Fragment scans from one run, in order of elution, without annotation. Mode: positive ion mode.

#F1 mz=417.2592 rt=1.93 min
319.1744 13
329.3248 14
343.0485 12
345.1012 20
357.1347 47
359.1150 11
370.1783 9
373.0573 26
374.1045 15
380.9911 15
382.2436 24
391.0048 16
399.2657 100
400.3057 43

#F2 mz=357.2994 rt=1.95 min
113.0672 13
115.0007 19
132.9758 16
227.0901 11
243.1370 9
245.1220 100
269.0420 12
297.0648 17
325.3028 7
339.0592 72
340.1296 38
341.0445 12
343.1540 9
349.1872 12

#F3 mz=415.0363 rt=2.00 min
209.0810 20
253.1444 14
267.0925 19
285.1997 19
327.1037 54
328.0171 14
353.1435 16
355.3075 18
357.2646 19
369.2053 15
371.1959 17
378.9942 22
397.1146 100
398.1880 42

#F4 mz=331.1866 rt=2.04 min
129.0284 9
176.9628 9
233.1315 10
253.1055 84
254.8417 27
270.9944 18
275.3321 11
285.1882 16
287.1339 17
291.0371 13
300.8656 9
303.2871 11
313.1839 100
314.2867 21

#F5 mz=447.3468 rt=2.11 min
99.1110 2
141.1086 13
249.2794 3
289.1872 20
296.2374 2
307.2431 8
343.1555 7
363.2254 3
387.0985 5
389.3259 4
403.2271 4
429.2356 15
430.2414 16
431.1339 100

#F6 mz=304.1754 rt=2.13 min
159.1247 12
185.1544 13
205.9976 5
219.0464 5
226.8422 10
241.1486 17
243.9897 17
259.3143 22
261.1044 8
269.2315 5
286.3079 66
287.2283 100

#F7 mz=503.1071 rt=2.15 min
221.1346 22
281.0611 100
281.6926 13
341.1181 22
373.1614 17
415.0706 56
441.3182 17
443.1105 32
445.2844 17
450.4261 12
457.3178 9
459.1094 12
485.3831 38
486.1707 32

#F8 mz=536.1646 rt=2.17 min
149.0442 51
167.0548 15
221.0832 11
223.0626 10
225.0419 3
239.0938 6
281.0500 60
299.0606 100
326.9642 4
341.0165 8
344.9747 21
355.0694 3
359.0269 16
415.0349 47

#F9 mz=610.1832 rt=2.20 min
149.0443 16
167.0547 5
221.0834 25
225.0419 2
239.0939 15
266.9983 3
281.0502 12
285.0087 29
299.0607 20
344.9751 5
355.0685 100
400.9832 11
415.0350 10
418.9938 7

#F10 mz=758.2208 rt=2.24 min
149.0442 55
167.0546 21
221.0831 37
225.0419 32
239.0936 21
281.0498 57
285.0080 11
299.0605 100
341.0163 36
344.9748 16
355.0680 44
359.0267 70
415.0345 54
429.0862 15

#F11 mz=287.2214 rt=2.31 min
177.0959 100
195.0734 13
225.0510 37
227.1559 20
229.1269 9
241.2484 19
242.9952 9
253.0232 12
255.2105 9
257.2438 11
259.1573 26
269.1635 96
270.2425 22
271.1508 10

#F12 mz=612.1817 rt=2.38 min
149.0442 23
221.0832 27
223.0797 11
239.0938 21
285.0085 23
286.0088 11
287.0053 19
299.0605 18
301.0577 16
355.0683 58
356.0691 36
357.0661 100
402.9810 14
417.0336 11

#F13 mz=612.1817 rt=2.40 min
221.0850 3
223.0895 3
267.0635 2
281.0996 5
282.2350 3
283.1383 5
355.1860 68
356.1281 43
357.1117 100
371.2621 3
373.1425 7
579.2372 10
594.3901 2
595.2651 11

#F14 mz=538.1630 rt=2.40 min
149.0443 72
151.0410 20
167.0548 24
221.0834 11
281.0501 47
282.0505 23
283.0474 54
299.0608 82
300.0611 38
301.0579 100
346.9730 25
361.0245 21
416.0361 13
417.0332 77

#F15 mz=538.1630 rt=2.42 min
281.0110 9
282.0912 4
283.0592 9
493.7574 1
503.8729 2
505.1834 41
506.3407 1
520.4095 11
521.2067 100
522.1223 3

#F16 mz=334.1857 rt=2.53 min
97.0976 12
101.1400 12
111.1309 12
115.1273 15
141.1593 11
167.0649 19
169.0876 21
171.1653 14
271.0693 16
290.1424 13
299.1751 33
316.1589 71
317.1393 100
325.1988 15

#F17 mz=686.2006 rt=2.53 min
149.0442 49
221.0831 45
225.0415 35
239.0936 22
299.0615 25
341.0164 43
343.0149 44
355.0681 49
356.0690 25
357.0663 46
359.0273 83
360.0277 48
361.0245 100
431.0848 41

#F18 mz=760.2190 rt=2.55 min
149.0441 83
221.0824 36
225.0415 31
239.0931 32
281.0503 51
283.0477 32
299.0604 100
300.0604 35
301.0570 43
355.0676 35
359.0269 65
360.0275 30
361.0249 37
417.0342 46

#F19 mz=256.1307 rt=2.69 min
98.0964 3
116.1069 2
156.1381 15
174.1486 100
256.1308 29

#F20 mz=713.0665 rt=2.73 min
433.4109 5
527.3425 7
567.0356 5
595.5200 6
668.4507 9
669.5099 9
677.5284 16
678.5471 8
681.4623 14
694.7513 34
695.6770 100
696.5383 23
704.4777 10
705.1528 13

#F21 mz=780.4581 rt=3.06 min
95.0490 5
99.0439 34
111.0437 28
113.0594 7
117.0906 5
125.0594 12
129.0543 10
131.0698 11
133.0855 100
137.0592 7
155.0697 23
173.0801 7
175.0958 4
177.1115 14

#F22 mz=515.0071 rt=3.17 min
104.9921 36
186.9948 100
268.9977 53

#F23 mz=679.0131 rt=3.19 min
104.9920 11
186.9947 44
268.9976 100
351.0002 2

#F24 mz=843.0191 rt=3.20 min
433.0960 1
515.0542 20
597.0088 7
677.5139 3
679.0756 100
679.6776 2
761.0673 46
761.8917 2

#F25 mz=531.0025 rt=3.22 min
104.9919 10
120.9868 1
123.0411 1
144.9843 18
186.9946 23
226.9868 100
241.0035 2
268.9973 25
308.9908 2

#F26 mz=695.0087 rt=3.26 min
379.2076 4
433.2999 3
573.3360 3
634.4373 4
635.5237 5
637.4218 4
651.0100 15
664.0833 3
666.3563 3
676.5721 4
677.5139 100
678.4442 20
686.2896 34
687.1333 4

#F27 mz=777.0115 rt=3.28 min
407.2030 31
551.4832 36
579.4623 29
589.4468 37
591.2921 26
615.5914 35
645.9991 47
659.3368 32
717.5095 38
733.1078 50
740.0364 47
759.5881 100
760.5649 34
768.0502 79

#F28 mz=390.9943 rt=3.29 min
113.1467 22
148.9852 72
167.0454 15
227.0674 9
261.1941 12
279.2251 100
306.2179 5
309.1257 8
333.1485 6
347.1564 18
373.2656 29
374.3084 6
382.2632 32
382.9008 8

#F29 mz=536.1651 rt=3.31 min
147.0652 3
149.0443 52
167.0548 16
221.0833 11
223.0628 10
225.0419 4
239.0939 7
281.0502 61
299.0608 100
326.9642 5
341.0165 9
344.9750 20
359.0273 16
415.0351 49

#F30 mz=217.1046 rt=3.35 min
83.1127 45
98.1236 82
111.1200 15
113.1369 37
155.1594 75
156.0752 53
159.1321 12
169.0981 13
170.1090 18
172.1151 47
173.0874 66
187.0835 100
199.1508 94
200.0508 33

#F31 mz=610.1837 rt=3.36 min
149.0444 21
221.0834 26
222.0842 14
239.0940 19
281.0507 10
282.0509 10
285.0089 28
286.0090 18
299.0609 21
300.0609 16
355.0687 76
356.0693 100
401.9840 13
416.0354 10

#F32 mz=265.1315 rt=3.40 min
122.0860 31
123.1016 6
143.9513 6
149.1555 6
167.0943 7
205.1956 10
207.1395 5
209.1782 11
219.1227 6
221.0495 13
229.1526 11
237.2217 8
247.1955 100
248.1638 10

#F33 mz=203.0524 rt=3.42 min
62.0117 17
133.1485 12
140.1694 24
143.1252 100
144.1010 66
145.1447 4
150.1292 3
157.0969 12
161.1933 38
161.9980 4
167.0388 11
175.2039 15
185.2310 68
193.0924 5

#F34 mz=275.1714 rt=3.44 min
135.0997 4
141.0994 7
162.1733 4
163.2038 4
177.1187 16
191.2013 4
203.1321 5
217.1850 5
229.2688 11
231.1548 23
239.1946 6
239.9366 7
257.2250 100
258.0959 42

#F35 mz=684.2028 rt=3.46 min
149.0444 27
167.0549 8
221.0834 32
225.0419 26
239.0939 21
281.0502 10
285.0086 17
299.0607 16
341.0167 52
355.0687 64
359.0274 100
400.9839 10
418.9932 7
429.0876 36

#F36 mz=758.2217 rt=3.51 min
149.0441 57
167.0546 14
221.0830 31
225.0418 26
239.0939 19
281.0500 53
285.0090 14
299.0605 100
341.0164 36
344.9751 19
355.0681 38
359.0268 70
415.0347 50
429.0865 17

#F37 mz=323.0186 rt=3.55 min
142.9493 23
149.1505 16
201.1923 14
221.2217 20
233.1858 21
235.2076 18
239.1262 13
263.1443 25
265.2691 24
277.2896 35
279.1202 16
304.2387 53
305.2988 100
306.1490 27

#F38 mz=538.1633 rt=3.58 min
149.0443 81
151.0409 21
167.0549 23
221.0832 12
281.0503 52
282.0508 24
283.0476 56
299.0607 90
300.0612 40
301.0580 100
346.9729 31
361.0248 22
416.0357 12
417.0333 79

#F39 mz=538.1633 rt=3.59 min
281.1320 7
282.1847 3
283.0699 11
417.0071 1
504.3381 2
505.1623 33
520.3304 8
521.2262 100
522.0850 1

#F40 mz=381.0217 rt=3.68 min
171.1770 8
237.1152 10
260.9500 10
283.0659 5
291.1111 6
301.0425 18
309.1822 5
321.3172 6
323.2841 7
345.2628 6
349.2109 12
363.2237 100
364.1815 32
372.4556 35

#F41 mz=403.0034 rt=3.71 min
171.2232 4
270.1449 5
271.1677 7
272.1569 7
283.1212 4
329.2271 7
345.1703 7
359.1972 4
367.2750 9
368.1479 5
371.2492 9
385.2289 100
386.2759 51
394.0182 30

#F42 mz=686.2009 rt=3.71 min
100.1117 100
133.0855 26
149.0441 74
215.1268 26
221.0832 52
225.0420 62
239.0935 29
285.0083 37
341.0159 39
343.0153 42
357.0652 31
359.0266 87
360.0279 48
361.0245 82

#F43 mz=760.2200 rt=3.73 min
133.0854 52
149.0441 91
173.1640 51
221.0833 52
225.0420 38
239.0938 35
281.0501 57
299.0603 100
300.0609 34
301.0576 49
359.0274 59
360.0282 33
361.0248 44
417.0331 41

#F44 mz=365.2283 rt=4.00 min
139.0752 8
183.0734 7
227.1030 17
252.2997 12
302.2336 10
305.0859 26
307.2462 18
308.3118 7
321.2541 10
329.2032 7
333.1910 16
347.1868 100
348.1335 22
356.3494 9

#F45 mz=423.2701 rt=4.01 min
95.9478 44
110.8817 45
115.9991 40
133.0853 100
140.1442 57
151.0717 63
170.9367 44
195.0989 89
196.1031 46
205.1230 60
229.9187 50

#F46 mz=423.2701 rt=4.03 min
223.1633 12
237.1290 8
305.2393 7
307.3171 7
349.2028 7
359.3201 10
363.2979 21
365.2523 18
387.3920 22
391.3115 29
405.3578 71
406.3833 12
414.7372 100
417.9028 9

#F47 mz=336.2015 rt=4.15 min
101.1395 8
115.1147 27
123.1177 35
169.1261 13
201.1548 14
243.1792 11
251.2371 10
261.2115 19
276.2580 6
279.2483 9
291.3248 36
301.2582 55
318.1867 59
319.2011 100

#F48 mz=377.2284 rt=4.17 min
137.0562 8
139.0719 9
151.0723 21
153.0876 65
165.0876 100
181.0823 50
193.0812 10
195.0980 37
197.1138 65
209.1133 15
239.1566 8
243.0869 11
251.1609 19
345.1618 14

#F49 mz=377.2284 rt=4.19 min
213.1204 11
227.2285 11
239.2013 16
251.2041 45
285.2072 10
302.0795 18
317.1319 14
332.2467 13
341.2716 18
345.2179 100
359.1595 85
360.2366 28
368.1142 27
368.8351 49

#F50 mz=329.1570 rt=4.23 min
123.1159 11
137.0475 34
181.0779 22
183.0807 34
195.1301 14
197.1428 32
237.1332 5
239.1870 8
253.0907 5
255.1659 100
255.8851 7
271.1623 4
311.2887 9
312.2788 5

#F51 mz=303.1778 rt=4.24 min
199.2079 8
226.1987 7
228.0263 6
229.1770 7
231.2769 8
239.1169 5
240.1968 6
245.1689 7
257.2706 10
267.2877 8
271.1532 100
272.0505 8
285.2648 54
286.2097 25

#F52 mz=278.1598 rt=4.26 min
115.0771 15
128.1376 15
129.1150 11
143.0303 19
174.1830 23
192.1665 54
204.1225 38
214.9880 56
218.1165 11
220.2232 13
243.0274 69
246.1873 19
260.1449 100
261.0984 52

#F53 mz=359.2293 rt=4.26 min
123.0412 100
137.0569 45
139.0724 10
143.1174 17
179.0674 14
197.0778 61
197.1141 9
211.0933 65
221.1505 9
255.1196 11
269.1358 7
271.1133 51
285.1300 32
327.1745 7

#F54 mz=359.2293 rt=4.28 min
123.0592 20
137.1187 13
143.1528 100
197.0934 19
211.0986 33
217.1613 8
227.2198 8
255.2279 10
269.1368 8
271.2167 57
285.2596 29
327.3395 19
341.2712 39
342.3020 17

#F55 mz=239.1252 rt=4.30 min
133.1031 2
155.1376 1
163.0930 100
177.1335 1
179.1258 2
181.1083 2
193.0992 2
203.1995 1
207.0982 3
209.1120 23
220.1566 1
221.1594 14

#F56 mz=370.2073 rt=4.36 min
89.0554 3
133.0466 6
177.0974 14
221.1396 5
265.1644 22
309.2062 1
338.3211 2
353.1883 100
353.9968 2

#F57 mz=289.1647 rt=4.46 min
156.1341 10
157.1550 12
171.1877 10
189.0274 10
215.2238 9
225.2293 8
229.2803 19
247.1796 9
251.1465 9
254.2245 9
257.0994 37
261.2796 13
271.1681 100
272.1598 73

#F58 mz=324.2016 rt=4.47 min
98.0601 5
123.0801 5
140.1429 46
152.1065 13
210.1118 5
250.1437 5
266.1720 8
267.1776 7
271.1482 5
277.1911 13
293.1324 100
306.1696 15
306.2044 10
306.2526 26

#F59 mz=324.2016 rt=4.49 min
138.0735 10
140.1322 13
152.0723 12
194.1613 9
210.1340 10
251.1951 8
266.1435 23
267.0956 21
289.2411 18
292.1854 12
293.2070 21
305.3480 18
306.1794 100
307.2112 28

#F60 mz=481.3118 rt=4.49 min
97.0645 65
99.0437 99
111.0805 25
115.0754 32
123.0798 56
133.0855 87
151.0724 79
157.0852 61
181.1218 29
195.0992 39
227.1239 20
271.1496 16
367.1956 100
368.1990 55

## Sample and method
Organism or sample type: Homo sapiens
Acquired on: LTQ Orbitrap Velos
Material: primary lung fibroblasts
Time: 0 h
Method: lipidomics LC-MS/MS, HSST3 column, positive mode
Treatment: mock infection (control)
Project: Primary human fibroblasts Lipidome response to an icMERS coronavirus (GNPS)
